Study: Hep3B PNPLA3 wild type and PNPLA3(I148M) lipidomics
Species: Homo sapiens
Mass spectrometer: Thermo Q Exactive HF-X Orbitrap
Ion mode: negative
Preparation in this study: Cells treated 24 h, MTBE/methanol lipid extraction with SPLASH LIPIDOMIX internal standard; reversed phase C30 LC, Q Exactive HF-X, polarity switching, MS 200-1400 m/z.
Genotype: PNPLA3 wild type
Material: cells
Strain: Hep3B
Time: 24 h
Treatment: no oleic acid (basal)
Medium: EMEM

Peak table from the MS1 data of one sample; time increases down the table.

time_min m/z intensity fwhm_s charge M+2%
9.72 854.4957 1.1e5 10 1 -
9.72 209.0667 1.0e5 6 - -
9.72 359.0842 8.4e4 4 - -
9.72 298.0466 8.3e4 7 - -
9.72 942.2067 7.6e4 4 - -
9.72 387.0978 6.7e4 11 - -
9.74 780.5185 8.4e4 12 - -
9.74 871.5385 5.9e4 4 - -
9.74 285.0651 5.3e4 4 - -
9.75 783.5009 9.9e4 10 - -
9.76 993.4936 2.6e5 6 1 -
9.76 1084.6640 2.0e5 12 1 -
9.76 681.6155 1.1e5 11 - -
9.76 850.2480 1.0e5 4 - -
9.76 203.0596 6.9e4 26 - -
9.78 793.5035 3.1e5 6 1 -
9.78 1716.0438 1.6e5 4 1 -
9.78 573.4161 1.5e5 6 - -
9.78 987.4764 1.3e5 5 1 -
9.78 1547.0688 1.0e5 4 - -
9.78 214.3798 7.1e4 4 - -
9.80 823.5407 3.1e5 13 - -
9.80 1595.0164 1.2e5 4 1 -
9.80 1225.7422 1.1e5 12 - -
9.80 212.9104 1.1e5 18 - -
9.80 1587.0488 8.7e4 5 1 -
9.80 1339.7347 8.3e4 11 1 -
9.80 1056.4667 7.6e4 5 - -
9.80 1546.0718 6.8e4 4 - -
9.80 861.5927 6.2e4 19 - -
9.80 907.5340 5.2e4 6 - -
9.81 1742.0609 1.3e5 3 1 -
9.81 737.5755 8.6e4 16 - -
9.81 765.5775 8.1e4 7 - -
9.81 409.3113 6.1e4 4 - -
9.81 295.2278 4.6e4 7 - -
9.82 761.5263 2.5e5 10 - -
9.82 214.3743 1.8e5 12 - -
9.82 727.5999 1.4e5 13 1 -
9.82 794.5563 9.9e4 12 - -
9.82 210.8836 6.9e4 14 - -
9.84 859.5857 2.9e5 17 - -
9.84 1013.4926 1.8e5 10 1 -
9.84 1768.0742 1.3e5 5 1 -
9.84 1621.0310 1.2e5 6 1 -
9.84 884.4340 1.1e5 11 - -
9.84 744.5961 8.6e4 7 - -
9.84 220.8836 7.5e4 7 - -
9.84 297.1622 7.1e4 6 - -
9.85 900.5764 3.0e5 18 1 21
9.85 891.2394 1.2e5 7 - -
9.85 1087.4950 1.2e5 9 - -
9.85 875.9291 1.0e5 7 - -
9.85 967.4965 6.9e4 5 1 -
9.85 248.9526 5.7e4 6 - -
9.87 1019.5083 3.1e5 8 1 -
9.87 727.6481 1.4e5 11 - -
9.87 839.6187 9.2e4 22 1 -
9.87 884.0262 9.1e4 6 - -
9.87 1081.4790 8.5e4 11 - -
9.87 220.8770 8.3e4 9 - -
9.87 743.6337 7.9e4 20 - -
9.87 830.5950 7.2e4 18 - -
9.87 474.2856 5.7e4 19 - -
9.87 239.0922 4.7e4 5 - -
9.89 819.5185 3.5e5 9 1 -
9.89 887.5466 2.2e5 8 - -
9.89 1613.0647 1.1e5 6 - -
9.89 215.0922 5.0e4 10 - -
9.91 299.9189 1.6e5 21 - -
9.91 462.3226 4.7e4 13 - -
9.93 860.5902 1.9e5 17 - -
9.93 800.4736 8.2e4 7 - -
9.93 736.5875 7.4e4 17 - -
9.93 707.4671 7.4e4 7 - -
9.93 482.3359 6.7e4 17 - -
9.93 211.0972 4.5e4 16 - -
9.93 499.4359 4.3e4 15 - -
9.93 771.5772 4.3e4 13 - -
9.94 922.6110 9.8e4 11 1 -
9.94 869.5327 8.0e4 16 1 -
9.94 645.4486 6.2e4 10 - -
9.94 842.6321 6.1e4 12 - -
9.94 718.5751 4.9e4 5 - -
9.94 398.3721 4.0e4 5 - -
9.96 805.4822 2.2e5 7 - -
9.96 872.4661 1.9e5 6 1 -
9.96 740.5241 1.2e5 12 - -
9.96 816.4358 7.4e4 11 - -
9.96 867.4541 6.2e4 7 - -
9.96 940.4560 5.2e4 7 - -
9.96 202.9284 4.4e4 13 - -
9.96 828.5420 4.4e4 5 - -
9.96 833.4728 4.3e4 5 - -
9.96 901.5074 4.3e4 6 - -
9.96 1516.9880 4.1e4 4 - -
9.97 836.5453 3.9e5 14 1 -
9.97 754.4639 2.3e5 13 1 -
9.97 850.4877 1.5e5 7 1 -
9.97 822.4527 1.1e5 6 1 -
9.97 695.4659 6.3e4 7 - -
9.97 934.4380 6.3e4 9 - -
9.97 232.9865 5.1e4 11 - -
9.97 890.4400 4.7e4 5 - -
9.97 820.4546 4.3e4 5 - -
9.99 718.4827 1.4e5 7 - -
9.99 787.4746 8.7e4 8 - -
9.99 664.4769 7.0e4 8 - -
10.00 763.5619 2.2e5 7 1 -
10.00 676.4926 8.9e4 13 - -
10.00 329.0325 6.4e4 11 - -
10.00 242.1759 4.3e4 9 - -
10.02 866.4503 1.0e5 10 - -
10.02 715.6123 8.1e4 20 - -
10.02 300.0964 6.4e4 23 - -
10.02 1086.1301 5.0e4 7 - -
10.04 780.4802 1.7e5 12 1 -
10.04 529.3898 6.5e4 10 - -
10.04 813.4916 5.5e4 5 - -
10.04 761.4954 4.9e4 4 - -
10.05 830.4953 1.3e5 8 - -
10.05 848.4668 5.1e4 5 - -
10.06 862.5609 2.7e5 11 1 -
10.06 1563.0444 7.4e4 8 - -
10.06 898.4836 7.2e4 6 - -
10.06 677.4953 4.9e4 8 - -
10.08 383.3531 6.6e4 19 - -
10.08 1512.0270 5.6e4 12 - -
10.08 495.4785 4.4e4 5 - -
10.09 730.5478 2.4e5 9 1 -
10.09 759.5647 1.8e5 10 - -
10.09 814.5173 1.3e5 12 - -
10.09 1297.7633 8.6e4 9 - -
10.09 1580.0878 7.2e4 11 - -
10.09 619.4665 5.1e4 8 - -
10.09 527.4668 4.2e4 5 - -
10.11 785.5371 2.0e5 7 - -
10.11 817.6897 1.1e5 9 - -
10.11 1588.0568 9.9e4 7 - -
10.11 818.6761 6.4e4 4 - -
10.11 206.0128 6.0e4 6 - -
10.11 285.2070 5.9e4 17 - -
10.11 1516.0515 4.7e4 4 - -
10.11 440.4184 4.3e4 8 - -
10.12 960.5199 2.8e5 12 1 -
10.12 206.1357 1.3e5 12 - -
10.12 1672.0795 1.2e5 4 1 -
10.12 1022.4902 1.1e5 12 - -
10.12 908.5063 9.4e4 9 - -
10.12 877.5736 8.1e4 8 - -
10.12 1029.5105 8.1e4 8 - -
10.12 206.3921 6.2e4 10 - -
10.14 825.6219 1.3e5 4 - -
10.14 206.1416 1.1e5 12 - -
10.14 825.1152 9.0e4 9 3 -
10.14 1068.6064 7.1e4 11 - -
10.14 409.3113 6.8e4 8 - -
10.14 206.3872 6.5e4 11 - -
10.15 835.5317 3.1e5 11 - -
10.15 954.5023 2.4e5 11 1 -
10.15 845.5199 1.6e5 8 1 -
10.15 760.5688 8.5e4 12 - -
10.15 1589.0608 8.0e4 9 - -
10.15 280.9830 7.0e4 27 - -
10.15 1513.0280 5.8e4 13 - -
10.15 1539.0465 5.7e4 5 - -
10.17 1022.6624 2.9e5 8 1 -
10.17 894.5389 2.2e5 13 - -
10.17 825.4768 1.8e5 8 - -
10.17 1630.1039 1.1e5 9 1 64
10.17 1028.5082 1.0e5 10 - -
10.17 926.5915 1.0e5 12 - -
10.17 938.5254 9.2e4 11 - -
10.17 1848.2136 9.0e4 6 1 -
10.18 724.4932 1.3e5 7 - -
10.18 383.3530 8.0e4 5 - -
10.18 203.0597 4.5e4 9 - -
10.20 1136.6557 1.5e5 8 1 -
10.20 830.5188 1.1e5 6 - -
10.20 986.5357 8.8e4 7 - -
10.20 703.5115 6.1e4 6 - -
10.21 313.2382 6.9e4 25 - -
10.23 895.5346 3.5e5 7 1 -
10.23 871.5340 2.3e5 10 1 -
10.23 1554.0710 9.1e4 9 - -
10.23 791.5486 9.0e4 27 - -
10.24 918.5476 2.6e5 11 1 -
10.24 824.6350 1.6e5 4 - -
10.26 1516.0366 2.6e5 10 1 64
10.27 940.4537 9.0e4 6 - -
10.27 897.5439 8.1e4 7 - -
10.29 1473.9895 3.6e5 5 1 40
10.29 872.4671 1.9e5 10 1 -
10.29 730.7030 1.4e5 6 - -
10.29 742.3480 1.3e5 5 - -
10.29 708.5179 7.7e4 12 - -
10.30 866.4489 2.3e5 9 1 -
10.30 1025.1617 2.1e5 5 1 68
10.30 1542.0572 2.0e5 13 1 55
10.30 934.4384 1.0e5 7 - -
